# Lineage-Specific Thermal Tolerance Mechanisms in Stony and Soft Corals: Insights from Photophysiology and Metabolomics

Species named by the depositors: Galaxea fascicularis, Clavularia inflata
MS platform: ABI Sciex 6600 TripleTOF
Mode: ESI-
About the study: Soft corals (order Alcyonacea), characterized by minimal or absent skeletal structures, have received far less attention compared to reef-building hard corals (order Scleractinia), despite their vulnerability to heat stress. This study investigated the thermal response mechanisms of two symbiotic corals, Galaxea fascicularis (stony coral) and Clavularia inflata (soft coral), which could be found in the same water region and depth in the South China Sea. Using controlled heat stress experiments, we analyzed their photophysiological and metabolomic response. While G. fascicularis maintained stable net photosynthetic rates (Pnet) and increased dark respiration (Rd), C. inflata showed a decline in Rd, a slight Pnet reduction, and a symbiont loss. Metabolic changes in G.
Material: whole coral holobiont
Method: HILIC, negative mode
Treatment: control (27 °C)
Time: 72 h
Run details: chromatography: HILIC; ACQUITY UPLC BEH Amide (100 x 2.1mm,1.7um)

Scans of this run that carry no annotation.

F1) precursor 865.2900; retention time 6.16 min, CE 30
145.062: 7,
719.226: 100,
865.286: 5

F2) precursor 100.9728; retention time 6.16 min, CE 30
56.986: 14,
56.996: 69,
60.994: 100

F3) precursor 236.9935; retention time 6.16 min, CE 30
114.971: 8,
116.927: 41,
158.959: 100

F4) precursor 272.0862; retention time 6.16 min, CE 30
127.049: 70,
145.067: 100

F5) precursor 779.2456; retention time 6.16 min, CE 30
719.232: 100

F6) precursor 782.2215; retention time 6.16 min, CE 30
61.987: 100

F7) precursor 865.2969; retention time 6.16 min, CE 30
719.224: 100

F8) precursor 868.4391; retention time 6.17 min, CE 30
850.428: 68,
868.437: 100

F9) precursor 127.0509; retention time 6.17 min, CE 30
41.999: 100

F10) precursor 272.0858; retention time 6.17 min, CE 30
127.047: 16,
145.061: 100

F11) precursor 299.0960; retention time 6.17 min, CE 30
59.015: 46,
113.034: 56,
127.058: 9,
131.047: 35,
145.058: 14,
173.014: 20,
217.003: 100

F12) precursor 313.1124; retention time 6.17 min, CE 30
109.046: 4,
127.049: 51,
128.038: 8,
145.062: 100,
167.044: 13,
188.939: 7,
207.036: 9,
272.904: 5,
272.920: 4,
273.008: 7

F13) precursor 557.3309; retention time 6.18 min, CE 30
522.296: 100,
527.236: 20,
539.299: 24,
539.320: 12,
557.326: 49

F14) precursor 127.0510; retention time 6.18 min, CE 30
41.999: 100

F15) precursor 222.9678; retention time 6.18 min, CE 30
59.014: 100,
100.970: 9,
138.933: 11,
182.920: 7

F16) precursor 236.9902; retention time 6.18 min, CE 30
61.989: 9,
114.973: 13,
116.926: 4,
158.960: 100

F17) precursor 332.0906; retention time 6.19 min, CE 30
145.062: 100

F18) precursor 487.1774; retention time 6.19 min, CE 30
89.024: 9,
145.062: 100,
161.045: 12,
221.070: 27,
354.199: 23,
452.183: 16,
457.278: 21

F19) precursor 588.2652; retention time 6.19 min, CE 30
514.220: 23,
588.264: 100

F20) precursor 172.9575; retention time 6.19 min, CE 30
76.971: 4,
136.938: 100,
154.947: 16

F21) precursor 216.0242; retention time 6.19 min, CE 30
41.999: 82,
61.990: 100

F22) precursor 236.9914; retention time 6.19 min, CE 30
116.933: 69,
158.959: 100,
158.966: 40

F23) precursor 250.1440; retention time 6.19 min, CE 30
127.049: 73,
145.057: 39,
235.119: 100

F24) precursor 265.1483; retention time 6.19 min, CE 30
59.017: 19,
96.960: 100,
100.971: 11,
182.924: 43

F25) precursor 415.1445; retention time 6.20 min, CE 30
59.014: 100

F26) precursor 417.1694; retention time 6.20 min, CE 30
59.015: 8,
145.063: 60,
270.110: 100,
294.920: 38,
373.145: 21

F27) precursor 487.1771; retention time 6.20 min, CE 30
145.062: 100,
161.048: 18,
179.061: 6,
221.067: 4

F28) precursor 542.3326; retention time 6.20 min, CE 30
145.064: 24,
542.326: 100

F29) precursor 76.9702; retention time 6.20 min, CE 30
59.968: 100,
76.973: 29

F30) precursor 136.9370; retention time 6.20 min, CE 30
76.971: 100,
136.936: 44

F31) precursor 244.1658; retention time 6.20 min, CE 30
145.094: 100,
244.169: 65

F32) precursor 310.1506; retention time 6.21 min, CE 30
59.016: 21,
72.993: 10,
73.029: 23,
236.109: 100

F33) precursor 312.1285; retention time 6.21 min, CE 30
60.992: 35,
72.991: 100,
89.024: 14,
91.042: 14,
147.025: 27,
147.035: 32

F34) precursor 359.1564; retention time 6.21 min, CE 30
59.015: 23,
61.992: 23,
128.042: 100,
223.015: 66

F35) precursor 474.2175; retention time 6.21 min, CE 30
131.043: 100,
145.067: 70,
284.120: 49

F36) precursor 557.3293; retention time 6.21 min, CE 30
522.286: 80,
522.314: 19,
539.316: 100

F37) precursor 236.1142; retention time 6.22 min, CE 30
61.988: 100

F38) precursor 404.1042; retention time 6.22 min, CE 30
61.989: 100

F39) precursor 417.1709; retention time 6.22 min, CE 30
59.015: 28,
114.017: 13,
145.054: 58,
150.014: 30,
187.081: 33,
199.074: 17,
228.920: 37,
258.119: 39,
272.997: 100,
294.903: 83,
339.096: 22,
399.151: 48

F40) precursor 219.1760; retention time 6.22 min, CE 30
59.015: 6,
219.173: 100

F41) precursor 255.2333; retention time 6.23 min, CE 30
111.050: 100

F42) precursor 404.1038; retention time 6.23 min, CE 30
61.988: 100,
258.145: 5

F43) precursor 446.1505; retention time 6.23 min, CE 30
104.036: 100,
119.033: 21

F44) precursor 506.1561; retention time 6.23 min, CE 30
119.026: 17,
161.044: 20,
164.038: 100,
179.057: 16

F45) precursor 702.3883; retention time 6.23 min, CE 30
658.357: 12,
702.383: 100

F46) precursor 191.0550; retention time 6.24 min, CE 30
71.013: 100

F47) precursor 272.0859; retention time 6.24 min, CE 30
74.024: 14,
104.031: 25,
127.054: 66,
145.058: 100,
145.066: 45

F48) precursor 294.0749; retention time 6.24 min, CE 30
61.990: 43,
65.996: 11,
80.962: 25,
97.032: 54,
109.030: 100,
222.157: 41

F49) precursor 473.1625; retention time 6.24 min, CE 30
113.034: 14,
131.046: 100,
161.045: 8,
179.056: 6

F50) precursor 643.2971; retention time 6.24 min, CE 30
599.280: 100

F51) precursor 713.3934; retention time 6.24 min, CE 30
713.402: 100,
713.433: 62

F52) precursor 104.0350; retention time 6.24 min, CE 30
74.026: 100

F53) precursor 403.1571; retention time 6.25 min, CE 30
131.047: 71,
258.117: 100,
329.163: 90

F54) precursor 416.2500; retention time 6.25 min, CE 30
145.101: 47,
372.217: 76,
386.246: 77,
416.253: 100

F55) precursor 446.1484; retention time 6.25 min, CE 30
74.028: 49,
101.023: 100,
104.033: 87,
104.043: 14,
119.031: 16,
145.095: 17,
161.043: 36,
179.048: 57,
221.067: 32,
372.226: 82

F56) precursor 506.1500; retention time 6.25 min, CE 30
62.990: 12,
73.033: 17,
89.023: 14,
161.044: 6,
164.038: 100,
233.064: 31

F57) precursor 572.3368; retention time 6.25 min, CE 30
528.312: 100

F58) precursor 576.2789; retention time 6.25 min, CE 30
546.275: 34,
576.283: 100

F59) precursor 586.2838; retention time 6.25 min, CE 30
59.014: 5,
244.165: 100,
542.321: 25,
586.282: 69

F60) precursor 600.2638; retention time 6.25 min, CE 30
258.148: 85,
258.182: 7,
582.336: 20,
600.261: 100

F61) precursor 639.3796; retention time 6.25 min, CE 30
639.305: 55,
639.379: 100

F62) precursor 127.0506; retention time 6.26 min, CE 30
41.999: 100

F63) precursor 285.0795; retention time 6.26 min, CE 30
131.049: 100
